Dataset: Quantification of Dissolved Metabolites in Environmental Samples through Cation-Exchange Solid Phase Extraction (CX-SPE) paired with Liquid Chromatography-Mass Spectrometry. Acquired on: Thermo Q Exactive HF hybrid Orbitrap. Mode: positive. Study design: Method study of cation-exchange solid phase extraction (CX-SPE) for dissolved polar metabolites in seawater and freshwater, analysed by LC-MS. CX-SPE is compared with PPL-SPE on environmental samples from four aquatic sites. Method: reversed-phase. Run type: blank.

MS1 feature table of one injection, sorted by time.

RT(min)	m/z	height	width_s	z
2.67	139.112	8.9e4	9	-
2.67	188.563	1.9e5	2	-
2.68	110.522	1.3e5	8	-
2.71	155.107	1.3e5	7	-
2.73	188.563	1.9e5	3	-
2.73	246.149	8.1e4	4	-
2.74	109.065	1.8e5	5	-
2.74	110.522	1.3e5	5	-
2.74	186.113	6.7e4	5	-
2.75	169.086	2.2e5	6	1
2.75	188.563	1.7e5	2	-
2.76	232.154	1.3e5	5	-
2.77	176.014	2.2e5	298	-
2.78	130.123	8.7e4	9	-
2.78	139.039	7.0e4	4	-
2.81	99.014	9.2e4	2	-
2.81	371.228	4.6e5	5	1
2.83	448.276	6.6e4	9	-
2.83	152.036	6.9e4	110	-
2.84	226.090	3.4e5	6	1
2.84	409.184	1.7e5	7	1
2.84	158.096	1.3e5	8	-
2.87	171.102	1.7e5	3	-
2.87	110.522	1.3e5	9	-
2.87	99.014	1.0e5	16	-
2.88	153.091	2.6e5	5	1
2.89	111.044	2.4e5	4	-
2.89	171.102	2.1e5	4	1
2.89	193.084	1.4e5	4	-
2.90	402.234	2.3e5	4	1
2.93	111.081	1.3e5	26	-
2.93	136.039	1.3e5	5	-
2.93	222.506	8.7e4	12	-
2.93	222.149	8.3e4	5	-
2.95	186.044	1.3e5	4	-
2.95	169.122	8.6e4	15	-
2.95	229.122	8.3e4	4	-
2.95	262.238	6.9e4	4	-
2.96	201.089	1.8e5	4	-
2.96	130.562	5.0e5	4	-
2.96	177.055	2.3e5	5	-
2.96	101.097	2.2e5	4	-
2.96	182.106	1.1e5	3	-
2.96	191.023	7.0e4	28	-
2.96	130.086	6.8e4	6	-
2.97	142.070	4.8e5	4	-
2.97	216.096	3.1e5	106	-
2.97	252.198	2.2e5	4	-
2.97	143.107	1.7e5	6	-
2.97	145.122	1.5e5	5	-
2.97	121.557	1.1e5	4	-
2.97	262.050	9.4e4	6	-
2.97	347.241	9.2e4	3	-
2.97	142.123	9.1e4	4	-
2.97	92.523	8.3e4	18	-
2.97	228.098	8.0e4	5	-
2.97	119.054	1.1e5	4	-
2.97	263.058	8.9e4	4	-
2.97	181.084	8.5e4	5	-
2.98	211.144	2.1e5	3	-
2.98	133.968	7.3e4	105	-
2.99	149.035	1.1e5	315	-
2.99	167.549	1.8e5	38	-
3.00	151.091	9.7e4	2	-
3.00	222.507	8.2e4	4	-
3.00	162.091	8.1e4	5	-
3.00	197.097	9.0e4	2	-
3.02	151.075	8.7e4	5	-
3.03	170.081	1.0e5	4	-
3.03	197.097	1.8e5	4	-
3.03	151.092	1.7e5	4	1
3.03	248.165	8.5e4	4	-
3.04	150.085	4.9e5	4	-
3.05	110.522	1.1e5	4	-
3.05	137.133	7.9e4	5	-
3.06	207.159	1.5e5	10	-
3.06	158.549	8.8e4	4	-
3.06	129.055	8.7e4	4	-
3.06	218.073	7.7e4	4	-
3.06	177.055	2.1e5	28	1
3.07	125.060	1.8e5	5	-
3.09	208.133	2.3e5	5	1
3.09	229.141	1.4e5	8	-
3.09	252.217	1.3e5	10	-
3.09	162.091	7.1e4	4	-
3.10	141.091	2.4e5	8	-
3.10	181.084	1.7e5	4	-
3.10	308.222	7.3e4	6	-
3.11	110.522	1.3e5	6	-
3.11	159.102	8.4e4	5	-
3.11	99.014	7.5e4	3	-
3.11	186.149	2.6e5	6	1
3.12	143.107	2.6e5	5	-
3.13	188.563	2.1e5	27	-
3.13	125.096	2.0e5	5	-
3.13	183.102	9.6e4	5	-
3.14	232.154	1.0e5	6	-
3.14	192.066	9.6e4	4	-
3.16	244.100	1.1e5	4	-
3.16	99.014	9.2e4	3	-
3.17	134.060	2.7e5	4	1
3.17	113.096	1.2e5	5	-
3.17	152.036	9.6e4	9	-
3.18	147.044	2.5e5	5	-
3.18	214.253	7.0e4	6	-
3.19	292.100	5.0e5	4	1
3.20	255.944	1.8e5	208	-
3.21	213.924	1.0e5	2	-
3.21	149.060	8.9e4	14	-
3.23	136.076	1.4e5	6	-
3.23	129.128	9.6e4	5	-
3.23	99.014	8.6e4	4	-
3.25	110.522	1.4e5	11	-
3.28	213.925	6.7e4	4	-
3.29	99.014	7.5e4	6	-
3.31	190.123	1.3e5	4	-
3.31	138.091	3.1e5	11	-
3.31	202.086	2.1e5	4	1
3.31	276.196	7.4e4	4	-
3.33	270.113	1.5e5	4	-
3.34	188.563	2.3e5	10	-
3.34	102.533	8.0e4	12	-
3.35	135.097	3.1e5	5	1
3.36	138.055	3.2e5	5	-
3.39	164.071	9.3e4	5	-
3.40	179.037	1.6e5	343	-
3.40	271.152	1.4e5	8	-
3.40	294.228	7.1e4	9	-
3.40	279.155	6.7e4	5	-
3.41	226.180	1.4e5	8	-
3.41	301.137	1.3e5	8	-
3.41	99.014	8.3e4	3	-
3.42	249.170	8.9e4	7	-
3.42	200.165	1.9e5	27	-
3.43	322.051	1.9e5	4	1
3.44	274.180	7.6e4	5	-
3.46	227.070	1.4e5	5	-
3.47	99.014	7.0e4	3	-
3.50	188.564	2.7e5	8	-
3.51	135.117	1.0e5	4	-
3.52	110.522	1.6e5	9	-
3.52	151.075	7.0e4	6	-
3.53	181.050	7.8e4	5	-
3.53	188.563	2.3e5	2	-
3.53	107.086	9.1e4	7	-
3.54	143.107	4.3e5	4	-
3.54	152.570	8.2e4	4	-
3.54	125.096	2.9e5	4	-
3.54	221.060	8.9e4	4	-
3.54	102.533	8.7e4	11	-
3.54	127.112	8.4e4	4	-
3.54	224.092	7.7e4	5	-
3.55	296.243	2.6e5	9	-
3.55	110.522	1.7e5	3	-
3.55	207.044	8.1e4	4	-
3.55	286.096	8.0e4	4	-
3.55	135.044	1.6e5	5	-
3.55	277.098	7.6e4	11	-
3.56	338.025	2.0e5	4	-
3.56	254.070	1.6e5	4	-
3.56	175.097	1.4e5	4	-
3.56	226.045	7.5e4	4	-
3.56	99.014	7.2e4	5	-
3.56	197.079	7.1e4	3	-
3.56	320.186	6.9e4	4	-
3.56	289.050	6.8e4	4	-
3.56	208.035	2.3e5	3	-
3.56	157.086	1.8e5	4	-
3.56	219.104	1.5e5	3	1
3.56	259.017	1.5e5	5	-
3.56	234.034	1.2e5	5	-
3.56	262.988	9.5e4	5	-
3.56	97.065	9.2e4	56	-
3.56	298.722	9.0e4	3	-
3.56	222.506	8.1e4	12	-
3.56	301.425	7.6e4	3	-
3.56	333.589	7.4e4	3	-
3.56	218.096	6.7e4	3	-
3.56	270.042	6.7e4	3	-
3.57	99.532	2.9e5	176	-
3.57	220.028	1.8e5	5	-
3.57	148.052	1.7e5	3	-
3.57	218.524	9.2e4	3	-
3.57	202.018	1.1e5	4	-
3.57	248.023	9.5e4	5	-
3.57	227.067	7.3e4	4	-
3.58	222.506	9.5e4	5	-
3.58	150.091	8.4e4	5	-
3.58	234.993	8.1e4	4	-
3.58	190.025	6.7e4	3	-
3.59	157.134	4.1e5	5	1
3.59	141.091	2.1e5	6	-
3.59	105.034	7.4e4	5	-
3.60	102.533	9.8e4	5	-
3.61	202.144	7.4e4	4	-
3.61	161.060	7.0e4	4	-
3.62	274.144	1.4e5	4	-
3.63	316.064	2.6e5	3	1
3.64	415.254	3.1e5	4	1
3.64	302.076	6.9e4	2	-
3.64	460.312	4.0e5	5	1
3.64	453.210	1.2e5	5	-
3.65	241.105	2.9e5	4	1
3.65	188.563	2.7e5	7	2
3.65	236.149	1.5e5	4	-
3.65	136.076	1.3e5	6	-
3.66	113.060	4.6e5	4	-
3.66	264.181	2.4e5	4	-
3.66	165.091	7.3e4	13	-
3.66	226.180	2.3e5	10	1
3.66	219.123	1.3e5	4	-
3.66	99.014	7.9e4	8	-
3.67	437.236	5.1e5	6	1
3.67	102.533	9.5e4	2	-
3.68	191.070	8.3e4	8	-
3.69	188.563	3.0e5	4	-
3.70	204.138	3.9e5	4	1
3.71	446.260	2.7e5	3	1
3.71	102.533	1.0e5	3	-
3.72	155.070	9.3e4	5	-
3.73	173.081	3.6e5	4	1
3.73	195.088	1.4e5	115	-
3.73	141.037	9.5e4	4	-
3.73	234.134	4.6e5	4	1
3.75	102.533	1.0e5	2	-
3.76	119.090	6.7e4	88	-
3.76	164.071	7.3e4	4	-
3.78	151.039	1.5e5	5	-
3.78	168.138	1.5e5	14	-
3.78	102.533	1.0e5	1	-
3.78	169.050	7.0e4	5	-
3.80	188.564	2.9e5	4	-
3.80	246.113	6.7e4	4	-
3.81	308.222	6.9e4	4	-
3.81	310.238	1.3e5	5	-
3.81	102.533	9.8e4	3	-
3.82	323.077	6.8e4	3	-
3.82	167.086	6.7e4	5	-
3.83	99.014	6.7e4	8	-
3.84	316.064	3.3e5	3	1
3.86	237.091	7.2e4	4	-
3.87	138.091	4.2e5	8	1
3.87	236.113	1.8e5	4	-
3.87	159.065	1.1e5	4	-
3.87	219.544	8.6e4	3	-
3.87	109.102	2.9e5	9	1
3.87	231.051	1.5e5	3	-
3.88	191.128	4.6e5	4	1
3.88	101.060	2.9e5	5	-
3.88	213.110	2.8e5	4	-
3.88	140.011	2.8e5	4	-
3.88	236.186	2.6e5	5	1
3.88	210.538	2.1e5	3	-
3.88	102.533	1.1e5	3	-
3.88	222.504	7.4e4	4	-
3.88	131.107	7.2e4	5	-
3.88	208.155	1.4e5	4	-
3.88	154.568	6.9e4	3	-
3.89	233.186	2.2e5	4	-
3.89	172.556	6.6e4	4	-
3.90	188.128	4.4e5	4	1
3.90	142.123	2.9e5	3	-
3.90	124.112	1.3e5	3	-
3.90	210.110	1.3e5	4	-
3.90	217.191	2.4e5	8	1
3.90	194.115	1.7e5	8	-
3.90	167.107	1.7e5	5	-
3.90	102.533	1.3e5	1	-
3.90	153.091	1.0e5	5	-
3.91	141.037	2.0e5	5	-
3.91	316.191	6.7e4	3	-
3.93	188.564	3.4e5	8	-
3.93	183.138	8.6e4	4	-
3.93	102.533	1.2e5	3	-
3.94	323.077	9.4e4	4	-
3.97	232.170	1.6e5	8	1
3.97	102.533	1.2e5	2	-
3.98	314.085	2.6e5	3	1
3.98	292.100	1.5e5	3	-
3.98	99.014	7.3e4	5	-
3.99	252.217	2.2e5	4	1
3.99	102.533	1.3e5	2	-
3.99	207.159	3.7e5	4	1
3.99	188.564	3.1e5	5	-
3.99	224.186	1.4e5	4	-
3.99	229.141	1.2e5	5	-
3.99	250.180	7.4e4	5	-
4.02	200.165	2.6e5	5	1
4.02	188.165	1.4e5	3	-
4.02	226.180	4.0e5	5	1
4.02	157.123	1.0e5	5	-
4.02	202.086	8.6e4	3	-
4.03	139.112	2.7e5	4	1
4.04	230.118	1.6e5	5	-
4.04	174.055	1.2e5	4	-
4.05	320.186	1.6e5	5	-
4.06	161.060	1.5e5	5	-
4.06	102.533	1.4e5	4	-
4.06	133.065	8.7e4	4	-
4.08	163.076	1.1e5	7	-
4.09	188.564	3.3e5	3	-
4.09	222.149	9.2e4	4	-
4.09	147.044	7.9e4	11	-
4.10	318.170	1.6e5	3	1
4.11	235.154	9.3e4	6	-
4.12	188.564	3.3e5	2	-
4.12	257.136	1.5e5	6	-
4.12	280.212	1.2e5	6	-
4.13	140.107	9.6e4	8	-
4.14	313.141	1.6e5	8	1
4.14	213.925	6.8e4	6	-
4.16	481.263	4.1e5	4	1
4.16	504.339	2.6e5	4	1
4.16	459.281	2.2e5	4	1
4.16	225.160	1.9e5	3	-
4.16	178.050	9.2e4	3	-
4.16	497.237	7.5e4	4	-
4.17	188.564	3.1e5	2	-
4.17	156.138	1.7e5	4	-
4.17	264.196	7.8e4	4	-
4.17	316.191	7.1e4	4	-
4.18	174.149	8.7e4	4	-
4.19	194.118	1.8e5	33	-
4.21	154.123	1.4e5	4	-
4.21	155.107	2.4e5	4	1
4.21	490.287	2.3e5	3	1
4.21	169.122	1.1e5	15	-
4.21	184.043	8.0e4	4	-
4.21	177.091	7.3e4	8	-
4.22	206.118	2.4e5	4	1
4.22	150.055	1.3e5	3	-
4.23	252.066	1.2e5	3	-
4.23	252.080	4.0e5	3	2
4.23	231.567	2.1e5	3	2
4.23	405.135	1.4e5	2	-
4.23	467.106	1.1e5	3	-
4.23	151.112	1.0e5	19	-
4.24	382.150	1.8e5	3	-
4.25	153.055	1.9e5	4	-
4.27	107.086	1.3e5	17	-
4.27	222.149	1.0e5	4	-
4.28	185.117	1.2e5	5	-
4.28	280.191	9.3e4	4	-
4.28	167.107	2.1e5	4	-
4.28	149.060	1.7e5	4	-
4.28	102.533	1.7e5	9	-
4.28	235.076	1.1e5	4	-
4.29	187.144	2.1e5	4	-
4.29	188.564	3.3e5	5	-
4.29	167.549	2.0e5	174	-
4.30	162.092	2.7e5	5	1
4.30	316.064	1.3e5	2	-
4.31	226.180	2.5e5	5	-
4.31	314.175	7.3e4	6	-
4.32	183.102	8.7e4	13	-
4.32	200.128	6.7e4	3	-
4.33	105.954	1.5e5	4	-
4.33	121.065	9.5e4	5	-
4.33	189.980	6.8e4	5	-
4.33	123.965	3.9e5	4	-
4.33	103.956	3.8e5	3	-
4.33	145.979	8.8e4	3	-
4.34	222.505	7.0e4	3	-
4.35	124.112	1.0e5	4	-
4.35	292.227	7.5e4	5	-
4.35	188.564	3.4e5	2	-
4.35	155.107	2.5e5	4	-
4.36	169.134	1.2e5	4	-
4.37	205.097	3.1e5	3	-
4.37	409.005	1.0e5	3	-
4.37	207.088	2.4e5	2	1
4.38	224.128	1.1e5	6	-
4.38	206.082	1.6e5	4	-
4.38	246.170	8.0e4	3	-
4.38	183.065	7.8e4	7	-
4.39	167.070	1.4e5	3	-
4.39	102.533	1.6e5	3	-
4.40	188.564	2.9e5	1	-
4.46	159.117	8.8e4	4	-
4.46	225.149	8.1e4	4	-
4.46	194.058	7.5e4	4	-
4.47	177.128	4.9e5	4	1
4.47	188.564	3.7e5	4	-
4.47	141.051	1.9e5	286	1
4.47	313.141	1.7e5	5	-
4.47	143.107	9.2e4	6	-
4.48	206.118	3.2e5	3	1
4.48	212.165	7.3e4	9	-
4.49	125.096	9.7e4	8	-
4.49	274.180	7.5e4	4	-
4.49	188.564	3.5e5	3	-
4.49	216.097	2.0e5	144	-
4.49	115.958	8.5e4	207	-
4.49	111.985	8.0e4	160	-
4.49	165.091	7.9e4	7	-
4.50	110.060	2.8e5	9	-
4.51	548.365	9.4e4	4	-
4.51	503.307	8.1e4	3	-
4.52	525.289	1.5e5	5	1
4.52	144.138	4.9e5	5	1
